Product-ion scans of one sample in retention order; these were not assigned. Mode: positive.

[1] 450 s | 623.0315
# Mass	Rel. Int.
269.938	473
289.943	602
331.952	1236
333.949	459
351.959	760
353.956	471
373.966	496
393.971	2396
413.976	1407
415.972	1553
455.988	1921
457.983	621
475.993	2208
477.988	3696
540.006	9999
541.009	1119
558.016	3159
623.032	9450

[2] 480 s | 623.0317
# Mass	Rel. Int.
125.993	467
269.937	466
289.944	762
290.928	417
331.953	1067
351.961	901
353.956	456
393.971	2368
413.979	1516
415.973	1557
455.986	1905
457.984	632
475.993	2383
477.990	4092
540.007	9999
541.010	1017
558.018	3858
623.033	8971

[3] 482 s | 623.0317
# Mass	Rel. Int.
289.944	633
291.939	422
331.953	1288
351.960	787
353.955	515
393.971	2032
395.969	440
413.977	1303
415.973	1303
455.988	1994
457.983	647
475.994	2421
477.990	3977
478.993	463
540.006	9918
541.009	1082
558.017	3128
623.031	9999

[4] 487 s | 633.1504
# Mass	Rel. Int.
223.071	1050
225.061	2265
226.043	651
227.037	930
247.206	548
267.998	542
270.982	519
287.007	1461
299.061	2556
300.066	576
301.058	913
305.025	508
355.072	902
356.065	633
357.068	1627
360.041	696
362.020	525
633.151	9999

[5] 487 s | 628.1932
# Mass	Rel. Int.
223.067	5834
224.065	2261
225.043	4863
226.046	3005
270.243	2861
281.049	2428
285.010	4597
286.011	1935
299.062	7231
300.066	2010
301.056	1510
303.025	3020
355.071	9999
356.070	4211
357.064	3823
359.029	6274
371.101	1730
373.077	1510

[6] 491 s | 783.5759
# Mass	Rel. Int.
184.073	3925
185.076	370
301.141	679
393.297	9999
394.302	2485
395.301	255
413.265	5878
414.268	1488
415.267	235
780.518	209

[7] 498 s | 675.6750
# Mass	Rel. Int.
111.119	1103
135.114	508
139.112	501
142.124	546
149.132	1022
163.150	605
177.160	441
184.073	9999
184.170	655
185.075	546
209.185	521
233.226	488
240.233	673
303.305	1542
304.304	476
321.313	1814
338.340	5800
339.344	748

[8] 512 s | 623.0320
# Mass	Rel. Int.
289.944	750
291.940	475
331.954	1240
333.950	476
351.961	824
353.956	493
393.972	2105
413.978	1317
415.973	1314
455.987	1600
457.983	579
475.994	2261
477.990	3782
478.985	469
540.007	9743
541.008	1071
558.018	3026
623.032	9999

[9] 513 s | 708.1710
# Mass	Rel. Int.
151.048	901
184.072	3618
204.064	938
218.147	877
223.069	1706
225.050	1413
286.013	1097
299.061	1060
300.057	1668
301.064	1145
342.021	938
355.074	1315
356.078	1510
357.062	1376
358.066	987
359.026	889
373.105	1425
708.169	9999

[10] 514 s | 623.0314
# Mass	Rel. Int.
287.949	532
289.944	776
290.928	465
329.959	484
331.954	1076
351.959	917
393.971	2458
413.977	1459
415.972	1254
455.987	1886
457.983	659
475.995	2454
477.990	3785
478.993	521
540.006	9815
541.008	1391
558.016	3329
623.032	9999

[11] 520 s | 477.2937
# Mass	Rel. Int.
97.095	251
147.118	740
177.011	482
180.894	241
253.043	9999
254.045	1473
271.052	1537
307.109	386
309.106	5756
310.113	652
327.113	467
365.164	3144
366.167	432
383.191	241
406.201	368
475.307	492

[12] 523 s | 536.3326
# Mass	Rel. Int.
170.187	553
253.052	644
254.045	760
254.117	537
281.294	2071
282.278	9999
283.288	1213
285.023	553
299.300	2785
309.107	745
310.108	622
310.318	798
365.167	1282
426.784	545
499.275	576

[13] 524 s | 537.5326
# Mass	Rel. Int.
253.043	593
256.261	460
281.293	1769
282.279	9999
283.281	1402
284.286	560
299.302	1369
300.316	643
309.104	926
309.279	460
310.299	482
311.300	782
344.977	405
363.185	466
365.178	682
457.351	471
499.274	454
500.272	466

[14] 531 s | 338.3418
# Mass	Rel. Int.
97.066	7148
98.099	3745
100.079	6894
109.094	3872
111.079	9872
114.092	9062
121.103	5615
125.096	3999
135.115	8383
140.069	3618
142.159	5019
149.133	6425
153.122	5278
191.184	6210
198.186	4553
233.224	6767
303.293	4553
338.344	9999

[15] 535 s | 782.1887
# Mass	Rel. Int.
163.109	1017
184.074	6239
285.012	1188
287.011	1154
297.089	1336
299.060	2204
300.060	1234
301.066	2102
356.077	1976
357.070	2421
358.063	879
359.029	1222
360.029	1451
362.035	1348
373.096	1210
377.084	1074
725.460	1131
782.189	9999

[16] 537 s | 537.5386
# Mass	Rel. Int.
111.119	416
167.065	410
211.089	416
256.261	663
281.293	1899
282.042	458
282.279	9999
283.279	2171
299.306	1116
311.293	519
355.080	422
426.756	404
535.351	513
537.540	471

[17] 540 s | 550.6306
# Mass	Rel. Int.
249.246	504
264.266	478
282.284	1573
306.172	538
381.165	471
533.491	491
548.048	450
550.630	9999

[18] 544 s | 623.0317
# Mass	Rel. Int.
287.949	467
289.943	662
290.931	437
331.955	989
351.960	823
353.955	574
393.971	2393
413.977	1669
415.975	1573
455.987	1998
457.983	610
475.995	2353
477.990	3804
478.988	425
540.007	9912
541.008	1309
558.017	3656
623.033	9999

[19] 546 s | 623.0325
# Mass	Rel. Int.
289.942	677
331.954	1200
351.961	808
353.957	494
373.964	437
393.971	2393
395.967	463
413.977	1438
415.972	1768
455.987	1706
457.982	605
475.993	2553
477.988	3955
478.989	443
540.006	9999
541.009	1186
558.016	3363
623.032	9331

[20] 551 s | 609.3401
# Mass	Rel. Int.
147.008	259
163.108	259
213.059	234
280.262	496
282.279	287
308.293	290
310.301	265
311.309	212
327.333	281
338.091	212
387.237	219
529.277	244
607.395	496
609.341	9999

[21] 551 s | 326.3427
# Mass	Rel. Int.
205.053	505
206.193	519
284.294	746
284.331	597
326.342	9999

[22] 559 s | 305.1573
# Mass	Rel. Int.
123.115	576
303.154	503
305.157	9999

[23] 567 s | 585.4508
# Mass	Rel. Int.
137.092	369
201.158	383
282.276	950
283.266	401
287.173	355
308.294	539
310.286	309
310.317	632
558.022	1374
583.402	359
583.441	982
583.493	677
585.449	9999

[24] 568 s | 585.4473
# Mass	Rel. Int.
177.118	1213
217.124	518
279.277	542
280.263	585
282.283	859
306.074	493
327.339	688
328.305	439
394.192	427
455.978	493
558.011	1438
583.430	1219
583.500	1554
585.448	9999

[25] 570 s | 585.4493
# Mass	Rel. Int.
135.968	256
165.092	606
177.127	392
178.127	305
193.087	369
219.150	399
221.146	275
282.281	410
333.173	395
416.951	271
485.352	342
529.391	531
554.440	275
558.020	1114
583.424	452
583.490	625
585.450	9999

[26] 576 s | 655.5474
# Mass	Rel. Int.
95.084	494
121.092	437
139.964	462
225.171	500
281.256	443
399.280	424
443.295	475
595.522	690
653.537	1159
655.547	9999

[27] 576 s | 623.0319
# Mass	Rel. Int.
289.943	670
331.955	1220
333.947	438
351.961	820
353.956	496
373.963	397
393.971	2199
413.978	1378
415.971	1617
455.987	2208
457.981	681
475.993	2677
477.989	3985
478.990	594
540.007	9999
541.007	1523
558.017	3352
623.032	8718

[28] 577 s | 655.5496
# Mass	Rel. Int.
237.188	548
253.999	556
301.263	581
399.316	581
613.560	605
653.533	1153
655.551	9999

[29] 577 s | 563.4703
# Mass	Rel. Int.
111.041	739
163.033	616
207.105	862
209.118	9999
210.122	1686
237.112	4377
238.117	1634
282.280	4150
283.288	837
299.309	1128
300.307	655
309.325	1186
310.309	5786
327.338	889
560.521	882
561.331	655
561.442	733
561.504	674

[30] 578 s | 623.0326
# Mass	Rel. Int.
287.947	464
289.944	820
291.941	441
331.953	1223
351.960	1024
353.956	556
393.971	2437
413.977	1378
415.971	1479
455.987	1876
457.982	803
475.993	2264
477.990	3573
478.991	443
540.007	9999
541.011	1443
558.018	3285
623.032	9423

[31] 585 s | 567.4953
# Mass	Rel. Int.
199.171	221
207.036	216
264.269	213
267.175	216
281.301	345
282.279	3257
283.280	270
284.282	310
299.305	483
310.311	2561
311.307	319
312.324	325
313.102	195
323.147	198
328.333	195
565.375	270
565.485	391
567.495	9999

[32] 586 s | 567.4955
# Mass	Rel. Int.
113.094	214
123.120	250
251.123	244
264.263	434
281.296	452
282.280	2627
283.282	342
310.314	937
311.317	898
313.327	205
327.336	315
412.263	223
565.486	238
565.607	434
567.495	9999

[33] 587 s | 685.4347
# Mass	Rel. Int.
685.435	9999

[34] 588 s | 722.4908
# Mass	Rel. Int.
439.202	1102
440.206	321
495.265	6059
496.268	1902
497.270	326
551.328	6767
552.332	2226
553.337	348
607.391	5405
608.394	2070
609.396	491
663.452	3015
664.458	1271
665.459	266
685.435	9999
686.438	448

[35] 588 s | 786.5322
# Mass	Rel. Int.
123.092	592
124.087	9999
125.083	2741
439.206	525
495.265	2617
496.272	734
497.269	231
551.330	3593
552.326	1821
553.331	318
607.391	3437
608.393	1025
609.394	380
663.460	1886
664.455	899

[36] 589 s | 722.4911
# Mass	Rel. Int.
383.142	211
439.204	1599
440.204	337
495.265	7675
496.269	2245
497.270	367
551.328	6786
552.332	2457
553.335	482
607.390	5268
608.393	2230
609.396	395
663.452	2386
664.456	959
665.461	223
685.435	9999
686.440	375

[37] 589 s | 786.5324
# Mass	Rel. Int.
123.091	360
124.087	9999
125.083	2390
126.080	727
439.199	696
495.266	3967
496.264	1011
497.284	217
551.325	3703
552.333	1061
553.328	215
607.388	2221
608.395	1318
663.452	1457
664.461	592
665.467	273
686.474	215

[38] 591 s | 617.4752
# Mass	Rel. Int.
239.155	337
352.936	273
393.979	502
415.983	339
455.988	527
477.988	980
540.009	1850
558.013	680
559.518	9999
560.523	3266
561.531	495
615.463	208
615.585	280

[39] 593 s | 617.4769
# Mass	Rel. Int.
212.919	350
235.096	324
239.151	969
266.139	316
291.940	562
331.953	437
349.970	311
393.967	575
455.989	584
457.978	324
475.990	636
477.989	1116
540.005	3369
558.023	882
559.516	9999
560.522	3632
561.534	727
615.579	1090

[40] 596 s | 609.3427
# Mass	Rel. Int.
111.114	306
267.229	294
282.284	360
292.227	302
310.306	580
311.151	335
454.158	277
609.340	9999

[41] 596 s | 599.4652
# Mass	Rel. Int.
147.117	643
184.064	565
218.095	565
358.988	519
447.086	534
599.460	9999

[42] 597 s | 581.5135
# Mass	Rel. Int.
123.077	425
195.124	378
235.207	362
240.918	383
282.288	436
401.237	442
578.439	378
579.494	1160
581.511	9999

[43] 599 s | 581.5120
# Mass	Rel. Int.
133.976	285
195.105	335
253.223	262
399.310	373
579.500	1063
581.510	9999

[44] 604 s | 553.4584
# Mass	Rel. Int.
135.118	583
181.081	684
261.156	525
282.273	792
517.371	511
550.631	3169
551.635	3960
553.464	9999

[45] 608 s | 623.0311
# Mass	Rel. Int.
287.946	629
291.941	587
331.955	1482
351.964	959
353.954	638
373.965	669
393.970	3228
395.967	740
413.979	1433
415.974	1295
455.988	2320
475.992	2546
477.990	4421
478.995	635
540.007	9999
541.011	1144
558.019	3954
623.032	8850

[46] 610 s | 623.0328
# Mass	Rel. Int.
269.939	668
289.944	880
331.951	1768
351.963	798
353.955	842
373.965	782
393.973	2317
413.973	1569
415.976	1869
455.990	1612
457.978	771
475.995	2431
477.992	3654
478.985	778
540.007	9999
541.006	1192
558.017	2945
623.032	9396

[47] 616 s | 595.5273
# Mass	Rel. Int.
102.068	631
124.093	701
158.971	647
210.962	600
270.003	546
309.331	608
310.312	1839
317.089	600
327.334	842
593.518	3615
595.526	9999

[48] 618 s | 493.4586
# Mass	Rel. Int.
200.964	451
233.076	518
307.186	545
311.295	465
433.291	492
493.457	9999

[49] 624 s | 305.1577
# Mass	Rel. Int.
165.092	718
178.158	575
212.239	1324
236.066	535
305.158	9999

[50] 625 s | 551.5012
# Mass	Rel. Int.
203.064	377
549.353	339
549.488	989
551.499	9999

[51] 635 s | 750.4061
# Mass	Rel. Int.
693.350	281
709.379	9999
710.384	4458
711.380	5361
712.382	1369
713.380	236

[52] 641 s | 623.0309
# Mass	Rel. Int.
191.965	581
248.979	638
289.942	774
290.929	753
331.954	1563
333.951	1133
351.961	649
393.973	1965
413.980	1058
415.974	1449
455.983	1674
476.000	2276
477.991	4617
478.986	731
540.009	9999
541.010	832
558.021	3037
623.034	7744

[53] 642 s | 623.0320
# Mass	Rel. Int.
248.980	735
287.948	942
331.955	1255
351.959	1443
352.944	887
353.955	833
393.973	1904
413.976	1603
415.974	2194
455.984	2956
457.983	872
475.993	2467
477.991	4587
540.008	7453
541.008	1224
558.022	4209
621.413	1372
623.031	9999

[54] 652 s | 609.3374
# Mass	Rel. Int.
334.029	514
465.998	466
517.155	529
529.998	737
606.496	660
607.536	1808
609.341	9999

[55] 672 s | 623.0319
# Mass	Rel. Int.
204.973	1020
289.943	992
331.954	2102
352.942	978
393.969	2914
413.977	1240
414.955	1075
415.976	2205
455.993	2385
475.991	3004
477.990	2790
478.992	868
540.010	7484
541.013	1371
558.018	3053
559.033	1033
621.409	1240
623.031	9999

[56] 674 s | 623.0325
# Mass	Rel. Int.
269.944	876
289.937	1129
331.960	1223
351.965	1371
352.943	821
373.963	815
393.971	1850
413.989	997
415.978	1547
455.989	2391
475.990	1223
477.988	3636
496.006	793
540.007	9999
541.018	870
558.018	2958
621.423	2010
623.030	8136

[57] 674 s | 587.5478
# Mass	Rel. Int.
250.975	442
421.028	449
442.319	462
585.552	455
587.548	9999

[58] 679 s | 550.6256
# Mass	Rel. Int.
171.011	499
175.034	864
232.095	514
233.020	693
268.301	514
288.140	521
425.213	529
465.293	529
550.624	9999

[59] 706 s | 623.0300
# Mass	Rel. Int.
267.945	580
320.960	599
331.954	1191
333.951	712
351.958	1355
373.964	706
391.976	674
393.969	1910
413.978	1506
415.967	775
455.993	1021
476.000	1450
477.990	2616
540.007	9999
541.013	788
558.016	2634
621.421	1368
623.033	5325

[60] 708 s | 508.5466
# Mass	Rel. Int.
115.960	595
228.263	442
237.106	429
256.265	858
284.298	518
308.143	442
442.025	583
508.542	9999

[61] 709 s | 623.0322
# Mass	Rel. Int.
269.936	698
291.941	715
292.927	727
309.956	930
351.956	1168
393.970	2552
413.977	2290
415.974	1732
455.985	1656
457.981	901
475.997	1970
477.984	2668
540.008	7166
541.009	1099
558.017	2331
560.036	645
621.431	1139
623.034	9999

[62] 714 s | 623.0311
# Mass	Rel. Int.
290.927	1563
311.949	979
329.959	1279
331.948	899
349.967	907
351.961	1449
352.945	1077
393.965	4307
413.981	1554
455.984	1887
475.994	4557
477.989	5528
478.987	1352
540.004	9999
541.016	1117
558.022	2226
621.419	2316
623.034	9553

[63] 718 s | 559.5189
# Mass	Rel. Int.
159.036	684
190.966	552
514.371	561
559.514	9999

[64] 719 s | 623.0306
# Mass	Rel. Int.
287.947	1401
290.013	1292
329.949	1139
331.954	1780
333.951	1085
351.958	2783
393.973	1780
413.985	1239
415.968	3427
455.988	2866
457.984	3038
475.997	1356
477.991	4537
540.007	8444
541.006	2088
558.010	2413
621.407	2305
623.033	9999

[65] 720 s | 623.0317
# Mass	Rel. Int.
125.992	894
269.930	950
289.943	950
331.955	1087
351.959	1264
353.958	1361
393.965	2551
415.974	1457
416.952	1030
455.990	2334
475.997	3131
477.991	4621
540.007	8957
541.013	1079
558.014	4991
621.413	1143
621.460	1272
623.037	9999

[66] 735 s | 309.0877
# Mass	Rel. Int.
121.966	2186
123.964	1069
147.958	864
186.991	2342
218.863	1012
227.035	2484
228.020	7587
229.019	4069
230.018	1359
230.141	2208
231.015	1897
245.047	1323
251.035	962
268.059	9999
268.302	998
269.063	1097
270.062	2746
307.274	1380

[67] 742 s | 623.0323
# Mass	Rel. Int.
289.943	722
290.927	518
331.954	1027
349.964	382
351.959	709
353.955	532
373.964	407
393.970	1888
413.978	1193
415.971	1301
455.987	1783
457.983	529
475.992	2097
477.989	3841
540.006	9182
541.008	1130
558.017	2953
623.031	9999

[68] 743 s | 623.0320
# Mass	Rel. Int.
289.943	515
329.957	546
331.954	1072
351.959	885
353.955	565
373.965	450
393.970	1966
413.977	1331
415.972	1308
455.987	1788
457.982	810
475.993	2260
477.990	3729
478.985	466
540.006	9747
541.007	1324
558.018	3161
623.031	9999

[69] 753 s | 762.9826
# Mass	Rel. Int.
250.946	746
413.973	709
501.994	771
519.998	901
540.012	1578
602.020	4040
622.021	1566
655.955	659
675.961	1417
677.968	5151
678.977	777
693.957	1088
695.976	9999
696.985	1727
711.960	1243
721.959	4506
739.966	5214
740.976	970

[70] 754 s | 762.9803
# Mass	Rel. Int.
246.866	698
284.918	698
477.986	760
540.014	1666
602.023	3664
622.016	1407
677.963	7724
678.976	1446
693.964	1863
695.976	9999
696.976	1565
705.971	771
711.965	1232
719.962	732
721.952	5351
722.958	1103
739.963	5639
740.958	1824

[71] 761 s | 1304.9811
# Mass	Rel. Int.
230.885	356
266.909	527
282.885	460
324.896	379
622.030	1017
623.046	316
683.958	1551
684.955	345
685.958	872
701.963	9999
702.969	1659
703.956	4328
704.966	330
711.958	623
713.946	460
851.917	408
1148.366	382
1304.977	2405

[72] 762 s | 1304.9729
# Mass	Rel. Int.
365.827	227
487.190	227
622.025	1096
683.953	1006
684.952	289
685.944	853
701.966	9999
702.961	976
703.960	4057
704.955	449
705.979	412
711.953	580
713.950	424
724.978	412
729.936	227
1201.567	238
1269.739	219
1304.992	1498

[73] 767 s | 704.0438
# Mass	Rel. Int.
134.020	472
250.937	618
253.914	521
266.915	701
296.914	1055
405.192	535
539.994	514
562.134	562
602.048	1271
622.029	1438
644.011	9999
645.018	1916
685.986	917

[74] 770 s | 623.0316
# Mass	Rel. Int.
269.938	439
289.943	713
290.929	428
331.954	1143
351.961	944
393.970	2202
395.967	428
413.976	1468
415.972	1338
455.987	2048
457.985	562
475.994	2244
477.990	3920
478.986	439
540.005	9999
541.008	1029
558.017	3388
623.032	9761

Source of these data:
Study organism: Chordata
MS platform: maXis
Health: no disease reported
Animal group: reptile
Extract: methanol (100%)
Material: feces (bile acid extract)
Method: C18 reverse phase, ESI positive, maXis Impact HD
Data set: TEST Bile Acids
Tags: Bile Acids
